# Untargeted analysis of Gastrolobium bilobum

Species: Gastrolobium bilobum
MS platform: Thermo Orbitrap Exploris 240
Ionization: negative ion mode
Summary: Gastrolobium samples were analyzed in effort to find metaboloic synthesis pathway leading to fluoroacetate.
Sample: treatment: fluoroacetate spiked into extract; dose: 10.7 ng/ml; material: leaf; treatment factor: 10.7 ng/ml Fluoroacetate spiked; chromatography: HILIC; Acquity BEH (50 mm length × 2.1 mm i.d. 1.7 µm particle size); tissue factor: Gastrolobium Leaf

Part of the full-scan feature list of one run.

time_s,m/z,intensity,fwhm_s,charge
12,254.1397,2.2e5,1,-
12,241.1445,2.0e5,2,1
12,356.1711,1.4e5,1,-
12,229.1809,1.3e5,1,-
12,420.2886,1.2e5,2,1
12,327.1606,1.2e5,1,-
12,176.0352,1.0e5,1,-
12,207.9187,9.8e4,1,-
12,233.1031,9.6e4,1,-
12,316.1401,9.4e4,1,-
12,245.0666,7.9e4,1,-
12,436.2834,6.2e4,3,-
12,287.0863,5.3e4,1,-
12,369.1920,4.8e4,1,-
12,301.2021,4.7e4,1,-
12,446.3127,1.4e5,1,-
12,231.0511,1.0e5,1,-
12,407.1692,7.9e4,1,-
12,464.1561,6.7e4,1,-
12,317.1355,5.8e4,1,-
12,301.1293,5.5e4,2,-
12,453.2585,2.4e5,1,1
12,466.1722,1.7e5,1,-
12,199.8051,1.2e5,1,-
12,439.1909,1.1e5,1,-
12,483.1620,1.1e5,1,-
12,407.2529,1.1e5,1,-
12,407.2077,7.2e4,1,-
12,227.0603,6.6e4,3,-
12,296.2232,5.7e4,1,-
12,136.8917,5.0e4,3,-
12,313.2022,4.0e5,2,1
12,331.1874,3.7e5,1,-
12,186.9199,2.4e5,1,-
12,301.1040,1.8e5,1,-
12,458.2399,1.8e5,1,-
12,395.2442,1.7e5,1,-
12,321.2103,1.3e5,1,-
12,303.1563,1.3e5,1,-
12,304.1686,1.0e5,1,-
12,473.0738,1.0e5,1,-
12,320.1464,8.8e4,1,-
12,262.1450,6.9e4,1,-
12,362.1822,5.9e4,1,-
12,224.0565,5.3e4,2,-
12,374.1461,5.0e4,4,-
12,158.9754,4.8e4,2,-
12,249.1496,3.7e5,1,1
12,135.9710,3.3e5,1,-
12,500.0923,2.7e5,1,1
12,183.0047,2.5e5,1,-
12,227.1289,2.5e5,2,1
12,284.1139,2.3e5,1,-
12,475.0714,1.3e5,1,-
12,171.0298,8.7e4,1,-
12,195.0663,7.6e4,1,-
12,439.1534,5.7e4,1,-
12,345.2031,5.6e4,1,-
12,274.0850,5.6e4,1,-
12,386.1820,5.5e4,3,-
12,376.1976,5.1e4,1,-
12,216.0990,3.0e5,1,-
12,98.0247,2.8e5,1,-
12,134.8947,1.5e5,4,-
12,495.2565,1.5e5,1,-
12,51.0315,1.5e5,1,-
12,330.0918,1.0e5,1,-
12,475.1970,8.7e4,2,-
12,527.2668,8.6e4,1,-
12,497.2538,7.1e4,1,-
12,319.1881,6.9e4,1,-
12,388.1612,5.3e4,2,-
12,282.2077,4.8e4,1,-
12,299.2228,5.8e5,1,1
12,279.0946,3.0e5,1,-
12,378.2500,1.1e5,1,-
12,239.0561,1.1e5,1,-
12,207.0775,1.1e5,1,-
12,279.1633,1.1e5,1,-
12,316.2575,8.9e4,2,-
12,270.0731,6.5e4,1,-
12,348.1665,6.2e4,1,-
12,332.1912,5.8e4,1,-
12,458.2722,5.8e4,1,-
13,57.9757,3.0e5,1,-
13,314.0130,2.6e5,1,-
13,235.9967,1.5e5,1,-
13,345.1317,1.1e5,1,-
13,200.0200,1.1e5,1,-
13,377.0699,1.0e5,1,-
13,393.1962,9.6e4,1,-
13,291.1603,8.9e4,1,-
13,312.1237,6.4e4,1,-
13,423.0744,5.8e4,1,-
13,225.0170,3.7e5,1,-
13,299.1865,3.3e5,1,1
13,158.9250,1.8e5,1,-
13,254.1762,1.7e5,2,-
13,155.8742,1.3e5,1,-
13,213.1132,1.3e5,2,-
